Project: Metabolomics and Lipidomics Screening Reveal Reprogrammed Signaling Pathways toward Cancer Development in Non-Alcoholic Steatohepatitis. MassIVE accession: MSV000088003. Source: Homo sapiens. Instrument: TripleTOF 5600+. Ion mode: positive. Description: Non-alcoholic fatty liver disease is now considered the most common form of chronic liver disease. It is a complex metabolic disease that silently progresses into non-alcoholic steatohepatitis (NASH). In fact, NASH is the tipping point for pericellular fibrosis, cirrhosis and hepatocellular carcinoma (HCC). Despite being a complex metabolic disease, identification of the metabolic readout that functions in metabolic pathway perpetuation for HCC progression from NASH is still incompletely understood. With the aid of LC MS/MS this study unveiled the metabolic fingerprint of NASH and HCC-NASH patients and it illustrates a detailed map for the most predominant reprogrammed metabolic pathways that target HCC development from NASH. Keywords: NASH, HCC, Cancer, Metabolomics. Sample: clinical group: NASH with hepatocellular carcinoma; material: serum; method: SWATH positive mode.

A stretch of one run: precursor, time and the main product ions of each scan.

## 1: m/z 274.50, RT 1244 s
270.281 4
263.236 4
256.299 6
205.083 8
150.027 11
149.023 100
121.029 4
95.085 3
57.070 5

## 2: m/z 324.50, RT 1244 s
321.238 18
320.286 18
319.285 88
318.253 26
317.246 86
317.117 35
307.260 22
304.304 38
301.146 23
295.229 17
285.220 36
281.254 16
267.216 16
241.195 15
201.156 17
199.169 75
171.124 16
151.097 38
147.079 21
133.097 29
131.086 15
121.102 15
112.896 21
111.117 100
91.053 15
89.059 23
69.070 38
57.069 19

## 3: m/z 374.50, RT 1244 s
371.332 22
370.335 66
363.311 45
361.271 20
360.360 21
358.287 14
357.279 54
347.296 13
333.282 21
288.243 28
287.239 100
270.230 17
269.228 68
203.181 34
201.157 13
189.165 14
185.133 18
175.150 15
171.116 17
149.024 27
147.117 13
145.102 14
133.100 25
131.087 15
129.059 16
121.102 13
119.086 17
106.087 19

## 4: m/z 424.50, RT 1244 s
421.343 35
419.314 49
418.245 41
417.242 100
415.352 41
415.282 49
413.326 36
409.301 23
408.287 30
407.343 60
405.335 36
403.358 54
402.270 24
401.271 89
393.302 29
390.346 21
389.341 93
387.322 21
383.297 22
375.290 34
359.295 24
357.279 45
333.279 26
329.160 25
259.157 21
185.081 47
139.001 20
129.018 33

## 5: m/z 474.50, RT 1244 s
471.345 15
468.377 18
467.368 40
466.345 21
465.358 45
463.339 22
461.327 20
457.361 15
455.350 21
451.364 16
449.360 37
447.345 36
445.118 19
439.352 17
433.361 29
432.353 26
431.351 69
429.334 26
415.349 32
413.338 27
411.322 16
405.344 19
404.360 37
403.357 100
341.017 14
317.253 18
281.244 15
279.232 30

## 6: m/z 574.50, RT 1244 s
572.351 22
571.342 44
570.449 21
569.434 19
567.326 21
564.393 27
562.334 21
561.483 22
561.400 22
560.478 18
560.385 21
559.472 48
559.374 27
558.372 40
557.368 100
555.361 36
554.335 19
553.415 22
553.341 26
551.633 49
551.355 27
550.632 81
535.400 19
517.390 19
499.293 19
309.282 53
279.234 27
133.087 17

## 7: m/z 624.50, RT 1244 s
621.423 13
619.482 26
619.398 23
618.438 21
617.449 30
616.442 21
616.178 16
615.438 32
614.474 21
613.323 22
612.323 27
612.184 25
611.320 83
611.190 31
610.186 52
609.461 17
609.307 19
607.433 24
605.417 15
601.402 17
587.431 14
356.071 13
355.071 32
310.281 28
309.282 100
177.112 17
133.087 25
89.060 14

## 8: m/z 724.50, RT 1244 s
724.510 4
720.491 5
719.487 7
717.537 6
716.975 4
716.534 17
716.476 4
715.535 46
714.533 100
713.484 8
712.487 4
711.481 12
708.484 5
705.567 9
704.569 28
703.571 56
702.552 25
701.557 43
698.514 5
697.508 7
682.459 4
309.278 10
283.268 5
215.162 5
185.077 8
184.073 67
157.121 9
133.085 4

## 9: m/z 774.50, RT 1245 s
771.491 13
770.522 20
770.012 21
769.689 12
769.569 13
769.510 31
768.528 31
767.514 25
766.536 16
764.516 20
761.515 33
761.004 37
760.575 12
760.506 35
759.558 17
759.474 13
758.552 22
758.222 14
757.557 46
756.556 99
755.538 14
754.543 15
752.983 14
752.492 23
309.278 39
283.264 20
184.073 100
133.084 14

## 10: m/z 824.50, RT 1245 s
822.528 6
820.521 16
818.531 13
818.035 8
816.538 5
815.509 8
815.006 7
814.544 8
814.040 6
813.533 13
812.528 13
811.529 14
809.585 7
808.572 23
807.577 56
806.571 100
805.539 14
805.038 20
804.535 28
803.953 6
803.509 6
802.513 7
796.525 7
796.019 6
310.285 6
309.280 25
184.075 32
133.086 7

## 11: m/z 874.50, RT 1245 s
872.577 16
872.073 17
871.582 46
871.070 71
870.575 100
869.991 15
869.497 27
868.576 18
866.521 10
864.564 12
863.049 12
862.560 21
862.058 20
861.514 20
859.528 23
859.029 17
858.542 12
857.542 26
856.549 27
855.547 32
850.568 16
849.500 12
627.522 10
603.528 14
577.515 12
310.284 10
309.280 42
133.086 12

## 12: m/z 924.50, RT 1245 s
922.667 18
922.576 13
921.477 16
919.604 12
916.508 12
916.088 21
915.600 35
915.102 70
914.594 100
914.016 17
913.513 30
912.603 18
912.525 18
909.572 25
908.601 15
906.601 31
906.056 22
904.547 20
904.475 13
904.048 26
903.548 29
903.051 28
901.558 26
900.575 16
887.561 14
628.536 12
627.533 25
309.279 38

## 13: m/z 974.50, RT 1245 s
972.625 44
971.635 29
970.093 49
968.679 29
966.711 35
965.733 60
965.634 40
965.491 38
964.771 28
964.703 88
963.517 32
961.692 37
961.557 28
960.592 43
959.620 68
959.126 90
958.629 100
958.531 62
958.033 65
957.541 74
956.654 38
955.573 41
950.634 67
950.112 34
527.307 28
507.359 33
505.328 66
309.276 40

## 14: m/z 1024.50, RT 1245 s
1022.628 25
1021.601 31
1020.769 27
1018.683 47
1018.597 27
1017.569 49
1016.682 30
1014.492 34
1013.639 74
1013.128 53
1012.693 26
1011.663 35
1010.651 32
1007.617 26
1005.099 26
1004.646 28
1004.601 31
1003.666 39
1003.142 61
1002.625 100
1002.549 34
1002.076 54
1001.566 85
567.271 32
561.301 26
543.290 33
527.317 33
309.277 31

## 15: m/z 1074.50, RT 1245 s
1072.673 45
1071.629 40
1071.434 40
1069.623 75
1069.189 55
1068.714 76
1067.658 71
1067.566 45
1065.732 38
1065.604 58
1065.544 55
1064.739 45
1064.615 45
1063.623 73
1063.350 40
1062.641 52
1061.679 40
1061.432 40
1060.707 80
1058.668 100
1057.639 55
1056.631 48
1055.540 65
1051.638 53
1050.754 52
633.297 39
611.317 51
513.239 45

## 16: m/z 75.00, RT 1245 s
72.079 5
70.065 6
69.044 12
65.037 4
61.031 7
60.078 7
60.046 7
59.048 100
58.028 8
55.051 4
53.038 5
53.002 14

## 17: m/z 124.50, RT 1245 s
122.097 24
121.087 13
121.027 23
120.082 16
119.089 10
118.087 100
116.073 11
115.053 15
114.092 14
111.086 8
109.068 11
108.079 13
107.071 20
93.055 12
92.054 8
91.056 12
89.059 12
81.071 16
79.052 11
77.040 13
73.065 33
72.082 10
67.049 11
65.039 38
59.072 17
59.049 67
58.065 41
55.053 9

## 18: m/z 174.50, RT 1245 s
171.105 11
170.098 16
163.040 22
161.090 9
159.158 9
158.153 100
158.091 8
156.088 10
152.144 9
151.107 10
149.023 40
146.078 8
135.096 21
135.045 18
128.064 8
121.030 11
117.059 8
107.049 11
105.071 9
102.091 19
93.069 11
91.054 9
79.052 9
77.038 12
73.064 12
69.070 8
57.070 13
55.053 13

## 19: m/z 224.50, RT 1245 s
222.120 13
220.179 26
219.176 21
217.107 28
209.093 16
207.172 20
205.158 66
205.090 12
204.160 20
197.104 11
177.057 15
159.067 31
158.027 12
150.028 19
149.096 13
149.024 100
147.120 17
145.101 16
131.083 13
129.067 12
121.027 12
119.086 19
117.069 12
111.116 13
109.098 11
93.068 18
91.051 15
81.068 12

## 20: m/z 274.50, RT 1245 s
270.285 3
263.239 4
256.299 8
205.085 6
150.028 14
149.024 100
121.028 3
57.070 3

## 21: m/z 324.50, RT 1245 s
320.284 29
319.281 100
318.251 30
317.244 98
317.111 30
312.335 23
309.218 36
304.296 37
304.258 42
301.141 32
300.348 21
287.219 23
285.220 38
253.217 24
199.167 98
151.095 45
147.080 27
141.074 23
135.116 21
133.090 23
131.083 23
121.099 26
119.087 27
112.894 22
111.115 88
91.053 25
89.059 26
69.069 43

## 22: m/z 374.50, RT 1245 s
371.334 18
370.331 57
363.313 53
361.278 13
360.362 23
358.284 17
357.277 55
352.328 13
333.279 18
288.244 28
287.239 100
270.232 18
269.229 74
259.242 14
203.179 43
201.152 29
189.165 19
185.133 18
175.149 16
171.118 17
161.134 13
149.025 33
147.119 14
133.100 31
131.087 22
121.102 16
119.086 19
106.086 14

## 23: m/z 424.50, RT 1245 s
421.342 24
419.318 34
418.248 32
417.243 100
415.356 19
415.284 65
413.328 34
411.325 18
408.291 24
407.343 50
405.340 34
403.359 32
403.232 17
402.273 29
401.269 94
393.303 18
390.352 18
389.342 57
383.303 24
375.293 38
359.293 27
357.281 56
333.279 24
329.162 20
185.082 39
139.003 22
133.096 17
129.019 31

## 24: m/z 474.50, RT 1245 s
468.377 21
467.374 40
466.362 18
465.361 48
463.343 20
461.322 13
455.350 26
451.366 19
449.362 33
448.345 13
447.348 33
445.119 13
439.347 13
435.340 15
433.365 28
432.355 27
431.353 60
429.335 27
417.344 13
415.356 38
413.342 23
405.350 25
404.363 37
403.358 100
341.020 13
317.246 21
281.246 17
279.232 39

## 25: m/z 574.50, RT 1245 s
572.352 19
571.340 42
570.453 18
569.428 16
569.306 16
565.353 16
563.356 17
562.366 24
561.477 25
560.466 14
559.472 36
559.383 41
558.370 40
557.368 100
555.352 28
553.331 37
552.410 16
551.635 37
551.368 20
550.630 78
535.399 26
521.422 15
517.390 15
499.293 19
425.219 16
309.281 56
279.233 26
133.087 14

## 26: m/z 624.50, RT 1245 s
621.406 20
620.475 13
619.469 31
619.403 14
618.444 20
617.447 26
616.434 21
616.172 17
615.749 14
615.445 40
613.319 27
612.325 36
612.182 21
611.320 78
611.182 36
610.186 52
609.440 13
609.303 18
607.424 23
605.406 23
603.404 15
601.400 21
356.069 14
355.067 31
310.280 26
309.277 100
177.111 17
133.085 28

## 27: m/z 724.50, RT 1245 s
720.496 7
719.485 13
717.527 11
716.524 19
715.535 49
714.534 100
713.495 11
712.473 8
711.479 14
708.477 7
706.561 5
705.578 11
704.573 31
704.477 4
703.571 70
702.557 32
701.557 61
701.431 5
697.500 8
683.469 5
682.457 7
680.443 4
309.278 12
283.265 7
185.075 8
184.073 83
157.120 10
133.086 5

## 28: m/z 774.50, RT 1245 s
771.507 25
770.964 12
770.523 28
770.017 15
769.510 35
768.516 24
767.555 20
767.487 11
766.541 13
764.527 13
761.507 25
761.008 36
760.501 30
758.560 32
758.215 14
757.554 38
756.554 77
755.434 10
754.542 29
753.508 12
753.415 11
752.486 21
752.007 10
309.279 48
283.263 22
184.073 100
177.111 12
133.085 15

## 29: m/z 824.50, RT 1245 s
821.537 8
820.521 12
819.528 5
819.039 5
818.533 13
818.031 8
816.563 9
815.502 7
814.546 7
814.046 7
813.534 12
812.545 6
811.522 13
808.571 20
807.580 54
806.572 100
805.528 21
805.036 22
804.541 37
803.517 6
796.527 8
796.021 5
310.283 7
309.282 31
283.266 7
184.074 31
177.115 5
133.087 9

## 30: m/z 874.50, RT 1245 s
872.537 16
872.081 17
871.576 40
871.073 81
870.572 100
869.996 13
869.501 24
869.050 13
864.567 19
863.559 16
863.052 16
862.555 35
862.064 13
860.634 33
860.558 13
859.534 34
859.035 19
857.559 26
856.545 15
855.545 44
854.548 16
852.554 14
851.528 18
850.557 14
603.530 14
599.500 13
309.278 60
133.084 14

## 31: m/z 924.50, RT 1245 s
922.649 39
921.494 19
917.034 14
916.091 15
915.604 40
915.098 83
914.594 100
914.012 32
913.512 40
912.613 22
909.571 25
908.598 21
907.539 16
906.572 25
906.079 25
905.505 19
904.526 15
904.051 16
903.647 16
903.549 49
903.046 30
901.584 30
628.536 17
627.535 35
607.550 15
543.279 16
541.275 14
309.279 44

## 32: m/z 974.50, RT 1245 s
972.621 15
971.598 29
971.120 16
970.100 22
969.608 38
969.086 29
967.690 24
966.696 17
965.718 52
964.729 37
963.666 24
961.114 19
960.578 20
960.126 16
959.619 46
959.120 44
958.596 100
958.047 27
957.554 56
957.098 16
956.636 21
955.581 16
952.022 21
950.612 21
914.520 16
741.543 15
529.319 16
309.274 20

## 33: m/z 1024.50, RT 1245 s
1021.612 67
1019.688 34
1019.319 28
1018.633 38
1017.597 42
1016.663 36
1014.123 40
1013.612 26
1010.699 38
1009.615 39
1008.716 37
1007.670 24
1007.493 23
1006.691 29
1006.578 25
1005.676 22
1004.153 39
1003.588 28
1003.144 100
1002.658 71
1002.568 44
1002.076 53
1001.681 38
1001.576 98
587.323 23
541.295 25
531.344 28
529.329 22

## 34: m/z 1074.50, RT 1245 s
1072.608 30
1071.681 40
1071.614 27
1070.640 33
1069.628 100
1068.693 30
1068.615 30
1068.104 28
1067.609 73
1063.741 30
1063.570 43
1062.739 46
1061.668 40
1059.634 40
1059.395 30
1058.707 47
1058.126 26
1057.642 33
1057.146 50
1055.753 36
1055.483 33
1053.602 26
1053.487 30
1052.866 26
1052.074 30
1051.685 43
611.304 29
595.343 47

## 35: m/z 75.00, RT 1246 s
72.083 5
70.064 9
69.044 18
61.030 9
60.047 7
59.050 100
58.031 7
55.053 5
53.038 4
53.003 18
51.026 4

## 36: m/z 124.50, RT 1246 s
122.094 18
121.029 32
119.082 15
118.085 100
114.090 16
109.074 12
109.008 19
108.079 19
106.063 9
105.067 9
103.053 15
102.046 10
93.058 16
92.047 14
91.052 16
81.065 15
79.053 14
77.037 21
73.063 34
72.082 23
69.069 11
67.053 11
65.037 54
61.027 10
59.073 19
59.048 80
58.064 62
57.068 10

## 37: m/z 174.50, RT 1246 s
171.103 10
165.128 11
165.070 9
163.129 8
163.038 19
161.097 9
159.158 11
159.094 13
158.155 100
158.099 12
150.026 10
149.025 33
145.098 9
137.086 12
135.107 14
135.046 13
117.059 10
105.072 14
102.093 11
93.063 13
91.055 10
89.059 9
81.071 8
77.039 10
73.064 13
59.049 8
57.071 11
55.054 10

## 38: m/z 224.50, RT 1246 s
221.185 13
220.181 24
219.176 22
217.109 22
211.162 13
207.029 15
206.163 14
205.158 100
187.148 14
177.052 18
173.076 13
165.056 18
163.145 17
161.129 13
159.064 25
155.068 15
149.023 84
145.100 20
141.000 17
135.117 13
133.097 20
129.068 16
121.026 16
119.085 19
95.083 15
93.068 20
91.053 14
73.064 14

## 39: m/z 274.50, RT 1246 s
270.280 4
263.242 4
256.299 7
205.086 8
150.027 14
149.024 100
121.029 3
57.071 4

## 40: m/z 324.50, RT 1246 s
321.237 33
319.282 85
318.250 31
317.244 84
317.120 36
309.203 35
307.251 32
305.286 29
304.301 100
301.135 34
293.208 28
291.239 31
287.223 37
285.221 36
267.210 52
253.217 41
201.146 33
199.167 75
165.125 28
151.095 65
147.080 52
133.094 52
119.083 53
111.115 85
91.054 37
89.059 33
69.068 50
57.069 28

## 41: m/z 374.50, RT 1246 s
371.328 27
370.330 75
367.237 17
363.309 61
360.361 18
358.284 17
357.280 53
333.280 19
317.248 18
288.238 36
287.237 100
270.228 17
269.225 61
203.178 49
201.150 30
189.162 19
189.127 18
185.132 27
175.148 17
171.116 16
149.023 45
145.101 17
133.097 38
131.084 18
129.056 21
121.100 20
119.085 16
106.085 17

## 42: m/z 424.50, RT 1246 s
421.345 19
419.310 23
418.247 29
417.244 100
415.346 24
415.284 41
413.327 32
408.293 22
407.341 43
403.347 47
403.240 23
402.272 31
401.269 90
393.300 32
389.341 45
383.298 19
376.296 20
375.289 59
359.293 20
358.282 20
357.279 65
347.299 22
333.281 28
329.163 19
315.267 20
259.155 22
185.081 36
129.018 32

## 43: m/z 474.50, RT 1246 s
468.378 26
467.372 50
466.362 17
465.357 51
463.341 28
461.323 21
459.300 17
456.354 16
455.353 40
453.233 19
451.367 19
450.363 16
449.361 45
447.346 43
445.115 25
435.346 16
433.364 31
432.353 28
431.352 72
429.339 27
415.353 34
413.338 32
405.355 23
404.361 35
403.357 100
401.337 17
317.251 15
279.233 42

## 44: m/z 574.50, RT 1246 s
572.342 23
571.336 56
570.454 17
569.324 26
567.295 19
561.485 28
561.397 19
560.482 19
559.476 46
559.381 34
558.371 44
557.367 98
556.371 16
555.350 43
553.374 48
552.398 19
551.632 45
551.362 20
550.628 100
550.365 17
535.397 27
519.401 18
517.393 26
499.293 28
425.219 22
309.280 63
279.232 32
133.086 22

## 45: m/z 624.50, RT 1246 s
621.414 23
620.434 19
619.439 52
618.448 17
617.458 27
616.420 24
616.176 16
615.435 25
614.478 23
613.314 36
613.188 15
612.319 43
612.182 23
611.319 90
611.177 25
610.404 13
610.183 53
609.459 16
605.371 16
604.409 15
601.397 14
601.066 19
355.068 30
310.281 27
309.278 100
177.111 15
133.084 29
89.058 16

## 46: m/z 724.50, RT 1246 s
722.522 4
720.514 5
719.493 9
718.555 4
718.455 5
717.539 6
716.984 5
716.528 19
715.538 46
714.540 100
713.496 8
712.498 5
711.483 15
708.483 5
705.581 17
704.574 37
703.577 78
702.561 36
701.561 64
697.513 7
682.458 6
680.441 4
309.281 10
283.262 7
215.167 4
185.078 7
184.075 88
157.123 10

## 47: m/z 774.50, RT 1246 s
774.509 24
772.518 14
770.518 20
770.014 16
769.515 41
768.543 14
768.485 18
767.506 37
766.542 17
761.509 40
761.010 25
760.508 74
760.217 16
759.472 17
759.233 17
758.566 23
758.225 20
757.557 53
756.559 98
755.563 16
754.533 31
753.489 19
752.500 24
752.009 17
309.280 47
283.264 27
184.074 100
133.088 19

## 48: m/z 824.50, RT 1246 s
822.528 6
821.530 8
820.533 19
818.530 16
818.033 8
815.524 8
815.000 7
814.517 5
814.041 6
813.529 13
812.523 12
811.516 14
810.543 6
809.568 5
808.570 20
807.573 48
806.569 100
805.534 17
805.034 20
804.532 29
803.500 6
796.523 6
796.015 7
785.449 6
310.282 6
309.279 28
184.073 27
133.085 7

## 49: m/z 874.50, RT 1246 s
872.558 24
872.058 15
871.566 69
871.074 83
870.567 100
869.984 18
869.481 30
866.547 18
863.552 26
863.054 13
862.564 34
862.055 19
861.630 11
861.527 11
860.629 12
860.531 12
859.529 30
859.033 15
858.075 11
857.555 13
856.548 27
855.547 41
854.596 12
852.811 12
603.533 18
577.514 16
309.277 50
133.083 14

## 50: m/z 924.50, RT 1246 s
922.026 21
921.597 12
919.619 11
916.100 18
915.601 63
915.100 52
915.047 26
914.593 100
914.026 22
913.517 52
912.618 15
909.542 18
908.602 25
907.249 11
906.600 27
906.237 12
905.515 11
904.526 14
904.048 28
903.557 33
903.051 23
902.580 14
902.074 12
901.538 21
629.555 12
627.535 39
541.263 13
309.279 42

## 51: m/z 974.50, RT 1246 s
971.588 20
970.607 30
970.093 34
969.594 37
968.661 21
967.606 32
966.736 25
965.725 51
964.716 100
963.629 20
961.615 39
960.120 31
959.628 50
959.555 33
959.128 50
958.623 46
958.551 48
958.047 47
957.548 81
956.646 34
954.607 34
953.619 30
952.654 28
951.578 23
951.482 24
950.612 28
505.333 24
489.369 20
